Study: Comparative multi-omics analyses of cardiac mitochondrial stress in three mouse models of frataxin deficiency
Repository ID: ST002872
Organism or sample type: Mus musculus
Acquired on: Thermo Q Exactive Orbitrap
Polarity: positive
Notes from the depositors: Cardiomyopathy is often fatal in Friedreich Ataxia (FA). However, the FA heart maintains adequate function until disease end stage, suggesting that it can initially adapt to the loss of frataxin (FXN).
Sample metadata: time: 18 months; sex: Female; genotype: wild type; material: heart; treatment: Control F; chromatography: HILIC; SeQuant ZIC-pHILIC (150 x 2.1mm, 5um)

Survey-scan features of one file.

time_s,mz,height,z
555,269.107,4.4e4,-
556,188.128,1.3e5,-
556,84.081,1.0e5,-
556,184.046,9.4e4,-
556,150.058,9.3e4,-
556,161.071,7.5e4,-
556,117.102,6.9e4,-
556,384.043,6.4e4,-
556,131.118,6.4e4,-
556,376.031,6.1e4,-
556,173.092,6.1e4,-
556,183.025,5.7e4,-
556,334.128,5.6e4,-
556,324.076,5.3e4,-
556,180.102,5.2e4,-
556,218.139,4.9e4,-
556,101.107,4.9e4,-
556,207.159,4.8e4,-
556,192.066,3.8e4,-
557,197.090,1.6e5,-
557,147.077,1.5e5,-
557,147.169,1.1e5,-
557,154.050,7.0e4,-
557,277.089,6.0e4,-
557,156.102,5.8e4,-
557,181.020,5.1e4,-
557,241.155,4.7e4,-
557,127.123,4.4e4,-
557,386.240,4.3e4,-
557,270.279,4.1e4,-
557,172.119,4.1e4,-
557,293.196,3.4e4,-
558,129.139,9.7e4,-
558,162.088,8.0e4,-
558,340.054,7.0e4,-
558,237.170,5.4e4,-
558,361.004,4.4e4,-
558,224.088,4.2e4,-
558,179.082,4.2e4,-
558,164.082,4.1e4,-
558,378.093,4.0e4,-
558,202.108,3.9e4,-
558,179.128,3.7e4,-
558,183.113,3.2e4,-
558,196.004,3.2e4,-
560,203.015,1.3e5,-
560,318.072,9.3e4,-
560,127.086,8.5e4,-
560,158.081,7.4e4,-
560,112.076,6.7e4,-
560,122.047,6.1e4,-
560,146.019,4.8e4,-
560,219.072,3.9e4,-
560,146.060,3.8e4,-
560,154.159,3.6e4,-
560,308.279,3.5e4,-
561,176.139,1.0e5,-
561,145.097,5.7e4,-
561,113.034,4.0e4,-
561,156.066,4.0e4,-
561,307.100,3.9e4,-
561,294.207,3.7e4,-
561,158.013,3.6e4,-
562,192.087,2.2e5,-
562,150.113,8.5e4,-
562,282.068,5.2e4,-
562,127.100,4.5e4,-
562,218.034,3.2e4,-
564,216.084,5.4e4,-
564,107.070,4.9e4,-
564,153.102,4.7e4,-
564,75.100,3.9e4,-
564,130.123,3.7e4,-
564,101.060,3.5e4,-
565,109.076,2.3e5,-
565,205.068,2.0e5,-
565,174.113,1.8e5,-
565,277.137,1.4e5,-
565,230.140,1.1e5,-
565,298.046,8.7e4,-
565,89.071,6.2e4,-
565,277.201,4.4e4,-
565,212.149,3.2e4,-
565,110.071,3.1e4,-
565,221.139,3.1e4,-
566,258.110,3.4e5,-
566,97.076,9.8e4,-
566,231.098,9.0e4,-
566,131.163,7.2e4,-
566,112.087,6.4e4,-
566,152.057,5.1e4,-
566,404.149,5.0e4,-
566,239.019,4.8e4,-
566,220.118,3.8e4,-
566,308.091,3.8e4,-
566,252.181,3.4e4,-
566,96.064,3.3e4,-
567,127.050,1.6e5,-
567,322.161,8.9e4,-
567,177.066,5.5e4,-
